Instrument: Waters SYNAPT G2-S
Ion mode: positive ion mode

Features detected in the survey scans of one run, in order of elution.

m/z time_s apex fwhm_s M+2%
400.219 706 3.9e2 20 -
175.124 706 3.9e2 24 -
682.798 706 3.6e2 41 -
457.273 706 3.2e2 39 -
192.910 706 2.9e2 36 -
489.191 706 2.4e2 44 -
220.144 706 1.8e2 47 -
736.807 706 1.6e2 28 -
240.004 709 4.1e2 215 -
166.120 709 2.8e2 28 -
195.126 709 2.2e2 47 -
136.049 709 2.2e2 24 -
111.092 712 1.1e3 123 -
258.278 712 3.6e2 80 -
120.081 712 3.3e2 75 -
232.153 712 3.0e2 80 -
329.193 712 2.5e2 23 -
533.220 712 2.4e2 83 -
803.648 712 2.3e2 39 -
204.123 712 2.0e2 43 -
113.072 712 1.7e2 56 -
303.105 717 4.6e2 116 -
127.088 717 4.0e2 31 -
301.139 717 3.7e2 31 -
317.049 717 2.9e2 107 -
445.167 717 2.9e2 44 -
327.381 717 2.5e2 60 -
368.424 717 2.5e2 75 -
228.232 717 2.1e2 71 -
222.850 717 2.1e2 36 -
316.182 717 2.1e2 62 -
121.040 717 1.7e2 28 -
214.113 721 3.6e2 31 -
187.093 721 2.6e2 47 -
377.176 721 2.4e2 75 -
496.806 721 1.9e2 32 -
369.297 721 1.4e2 28 -
285.131 725 4.2e2 100 -
818.767 725 4.1e2 31 -
156.042 725 3.5e2 75 -
505.163 725 3.4e2 39 -
155.155 725 3.3e2 151 -
426.818 725 2.3e2 31 -
181.109 725 2.2e2 68 -
177.102 725 2.0e2 47 -
781.147 729 6.0e2 24 -
224.030 729 5.6e2 52 -
758.224 729 5.4e2 24 -
376.218 729 4.6e2 152 -
166.134 729 3.0e2 87 -
167.080 729 3.0e2 52 -
289.153 729 2.6e2 72 -
200.184 729 2.2e2 44 -
756.726 729 2.2e2 41 -
381.116 729 2.0e2 24 -
407.131 729 1.8e2 83 -
779.148 733 6.5e2 28 -
165.138 733 3.3e2 119 -
352.103 733 2.9e2 28 -
269.137 733 2.8e2 36 -
257.099 733 2.4e2 31 -
414.214 733 2.4e2 64 -
152.083 733 2.3e2 60 -
218.139 733 2.1e2 16 -
118.065 733 2.0e2 39 -
357.147 737 1.3e3 52 -
218.108 737 5.0e2 103 -
297.241 737 3.8e2 144 -
546.827 737 3.3e2 64 -
190.109 737 3.1e2 151 -
179.119 737 3.1e2 44 -
290.848 737 3.0e2 23 -
562.787 737 3.0e2 49 -
177.139 737 2.2e2 52 -
308.206 737 2.2e2 60 -
167.119 740 4.9e2 63 -
217.145 740 3.6e2 31 -
457.083 740 3.3e2 24 -
356.193 740 2.4e2 24 -
286.952 740 2.3e2 75 -
399.249 740 2.0e2 36 -
145.106 740 1.5e2 28 -
373.121 745 1.5e3 43 -
152.119 745 7.0e2 235 -
271.152 745 5.9e2 88 -
220.109 745 4.0e2 23 -
174.081 745 2.6e2 44 -
536.791 745 2.5e2 36 -
329.209 745 1.8e2 24 -
189.138 745 1.5e2 28 -
389.095 748 9.7e2 47 -
109.077 748 7.9e2 240 -
151.098 748 3.9e2 72 -
239.090 748 3.7e2 123 -
425.133 748 3.2e2 43 -
234.894 748 2.9e2 44 -
354.285 753 7.0e2 52 -
666.826 753 4.8e2 56 -
229.104 753 3.9e2 119 -
163.123 753 3.5e2 83 -
274.169 753 3.4e2 59 -
100.076 753 2.7e2 90 -
126.092 753 2.6e2 31 -
376.258 753 2.5e2 24 -
444.243 753 2.5e2 41 -
366.141 753 2.3e2 36 -
121.040 753 1.7e2 32 -
509.092 753 1.5e2 44 -
123.092 757 1.3e3 243 -
130.065 757 4.7e2 64 -
280.097 757 3.8e2 155 -
134.097 757 2.4e2 111 -
553.225 757 2.4e2 35 -
192.115 757 2.1e2 36 -
195.126 757 2.0e2 36 -
565.234 757 2.0e2 41 -
551.211 757 1.9e2 64 -
577.247 757 1.9e2 64 -
137.108 761 9.6e2 228 -
245.138 761 4.5e2 24 -
719.524 761 4.5e2 39 -
714.740 761 2.2e2 32 -
202.134 761 1.9e2 47 -
152.108 761 1.9e2 28 -
140.070 761 1.8e2 60 -
377.121 765 9.1e2 228 -
230.144 765 6.8e2 104 -
362.930 765 5.1e2 24 -
163.097 765 4.7e2 23 -
216.128 765 4.6e2 24 -
845.697 765 3.8e2 39 -
226.156 765 2.8e2 28 -
417.117 765 2.6e2 44 -
164.107 765 2.3e2 51 -
208.144 765 2.1e2 39 -
630.781 768 4.2e2 28 -
606.779 768 3.1e2 47 -
189.052 768 2.7e2 106 -
266.839 768 2.5e2 31 -
826.707 768 1.9e2 24 -
164.119 773 6.1e2 235 -
761.565 773 5.7e2 20 -
174.083 773 3.4e2 28 -
149.086 773 2.9e2 39 -
167.082 773 2.0e2 28 -
139.123 776 5.8e2 226 -
335.126 776 4.9e2 90 -
612.183 776 3.3e2 24 -
301.141 776 3.2e2 51 -
305.156 776 3.0e2 20 -
155.118 776 2.8e2 32 -
261.131 781 7.6e2 112 -
377.212 781 3.8e2 123 -
150.128 781 3.6e2 28 -
352.100 781 2.5e2 39 -
123.941 781 2.2e2 16 -
362.149 781 2.1e2 103 -
138.103 784 1.3e3 198 -
318.124 784 4.3e2 163 -
147.092 784 4.0e2 28 -
153.114 784 3.3e2 71 -
277.104 784 3.2e2 56 -
343.170 784 2.6e2 41 -
122.097 789 1.1e3 32 -
381.109 789 6.4e2 44 -
412.845 789 5.4e2 40 -
289.072 789 4.9e2 28 -
179.117 789 3.7e2 33 -
505.169 789 3.5e2 33 -
203.130 789 2.9e2 118 -
232.168 789 2.9e2 24 -
135.004 789 2.7e2 44 -
172.096 789 2.6e2 28 -
808.738 789 2.3e2 47 -
192.112 789 2.2e2 20 -
357.147 792 1.4e3 16 -
290.074 792 9.2e2 51 -
164.129 792 8.9e2 20 -
107.061 792 7.2e2 23 -
166.098 792 6.7e2 32 -
421.147 792 6.1e2 40 -
559.094 792 5.4e2 52 -
139.915 792 5.1e2 28 -
178.124 792 4.8e2 53 -
187.145 792 4.2e2 28 -
168.113 792 3.9e2 67 -
166.110 792 3.6e2 20 -
414.270 792 3.6e2 23 -
130.159 792 3.3e2 25 -
386.843 792 3.3e2 36 -
494.810 796 1.3e3 12 -
213.112 796 1.3e3 36 -
630.785 796 1.3e3 16 -
698.769 796 1.2e3 16 -
426.823 796 1.1e3 12 -
276.872 796 1.0e3 20 -
562.795 796 9.7e2 12 -
206.886 796 9.6e2 24 -
110.072 796 8.8e2 100 -
112.896 796 8.5e2 67 -
290.847 796 6.2e2 16 -
447.893 796 5.0e2 25 -
108.081 796 4.6e2 16 -
285.204 796 4.6e2 16 -
292.073 796 4.4e2 32 -
344.860 796 4.1e2 16 -
215.091 796 3.8e2 16 -
395.242 796 3.6e2 20 -
347.131 796 3.1e2 67 -
457.271 796 3.1e2 56 -
593.221 796 2.9e2 25 -
564.797 796 2.4e2 40 -
163.098 801 1.4e3 15 -
189.114 801 1.3e3 28 -
216.923 801 8.0e2 20 -
134.071 801 7.6e2 36 -
149.083 801 6.0e2 51 -
216.125 801 4.4e2 28 -
112.967 809 1.3e3 28 -
133.064 809 1.2e3 20 -
154.967 809 1.1e3 24 -
113.941 809 1.0e3 36 -
197.894 809 7.3e2 13 -
138.964 809 4.9e2 33 -
105.963 809 3.0e2 24 -
144.992 817 1.3e3 28 -
115.980 817 7.1e2 23 -
111.969 821 1.2e3 39 -
201.888 821 1.0e3 39 -
258.888 821 9.3e2 44 -
114.963 821 7.6e2 23 -
201.956 821 7.1e2 51 -
100.933 821 7.0e2 39 -
279.864 821 6.7e2 59 -
160.964 821 6.2e2 51 -
149.953 821 4.1e2 31 -
138.959 821 3.9e2 20 -
202.895 821 3.8e2 39 -
143.974 821 2.3e2 43 -
220.115 821 2.1e2 35 -
101.940 824 1.4e3 35 -
124.957 824 1.4e3 44 -
303.884 824 1.3e3 43 -
392.815 824 1.1e3 28 -
186.957 824 9.2e2 28 -
192.922 824 7.2e2 36 -
453.785 824 6.2e2 31 -
102.013 824 5.2e2 39 -
260.862 824 5.0e2 31 -
196.410 824 3.4e2 24 -
343.811 824 3.3e2 20 -
124.977 824 3.3e2 47 -
240.392 824 3.0e2 35 -
210.409 824 2.8e2 20 -
165.922 824 2.1e2 36 -
240.889 824 2.1e2 28 -
411.756 829 1.3e3 31 -
135.993 829 1.1e3 32 -
246.863 829 9.3e2 23 -
276.885 829 9.0e2 35 -
116.951 829 8.2e2 51 -
217.860 829 7.7e2 36 -
357.840 829 6.5e2 35 -
139.964 829 6.3e2 31 -
322.889 829 6.3e2 39 -
149.957 829 5.9e2 20 -
185.893 829 5.9e2 31 -
193.931 829 5.8e2 47 -
219.928 829 4.9e2 52 -
136.463 829 4.8e2 24 -
188.938 829 4.5e2 39 -
171.420 829 3.3e2 20 -
187.406 829 3.2e2 15 -
115.940 829 3.1e2 35 -
278.342 829 3.0e2 16 -
128.952 829 3.0e2 24 -
291.862 829 2.9e2 31 -
347.818 829 2.8e2 31 -
129.956 829 2.6e2 28 -
335.855 829 2.5e2 31 -
408.852 829 2.2e2 40 -
189.936 829 2.0e2 55 -
170.982 829 1.4e2 32 -
172.862 832 1.1e3 31 -
237.935 832 1.1e3 51 -
197.909 832 8.0e2 28 -
177.903 832 4.7e2 43 -
168.926 832 3.9e2 16 -
131.962 832 3.6e2 24 -
226.395 832 3.6e2 28 -
128.972 832 3.3e2 39 -
293.855 832 3.1e2 43 -
193.950 832 2.6e2 32 -
246.897 832 2.6e2 28 -
182.934 832 2.5e2 32 -
301.889 832 2.4e2 36 -
216.873 832 2.3e2 32 -
325.872 832 2.3e2 50 -
235.873 832 2.1e2 50 -
336.864 832 2.0e2 39 -
234.863 837 1.1e3 28 -
218.868 837 1.1e3 31 -
210.939 837 3.9e2 28 -
112.977 837 3.1e2 31 -
185.927 837 2.5e2 16 -
221.914 837 2.1e2 44 -
157.961 837 1.9e2 59 -
149.907 840 8.5e2 47 -
219.931 840 5.3e2 44 -
389.816 840 5.0e2 55 -
222.959 840 4.9e2 59 -
234.944 840 3.4e2 31 -
174.939 840 2.9e2 59 -
153.066 840 2.2e2 59 -
467.810 840 2.2e2 36 -
174.128 840 2.2e2 50 -
242.887 840 2.0e2 23 -
169.916 840 1.8e2 23 -
156.966 845 4.1e2 31 -
155.959 845 2.6e2 35 -
168.916 845 2.5e2 36 -
194.941 845 2.2e2 16 -
130.944 845 1.9e2 28 -
357.843 848 5.0e2 52 -
367.827 848 4.0e2 52 -
135.945 848 2.7e2 44 -
445.804 848 2.7e2 39 -
266.916 848 2.5e2 44 -
270.889 848 2.3e2 52 -
210.932 848 1.9e2 39 -
173.932 852 2.4e2 48 -
281.857 852 2.0e2 31 -
321.886 852 1.9e2 32 -
390.817 852 1.9e2 47 -
178.910 856 2.5e2 52 -
288.922 856 2.4e2 42 -
303.076 856 2.1e2 32 -
356.812 856 1.6e2 28 -
197.900 860 3.4e2 36 -
290.854 860 2.3e2 24 -
185.931 860 1.6e2 28 -
142.929 864 2.7e2 28 -
136.922 868 3.4e2 47 -
271.907 868 1.5e2 23 -
177.129 868 1.1e2 44 -
247.887 872 5.5e2 24 -
211.927 872 1.8e2 47 -
267.876 872 1.7e2 31 -
285.881 876 4.3e2 71 -
341.032 876 1.4e2 28 -
152.923 884 3.6e2 19 -
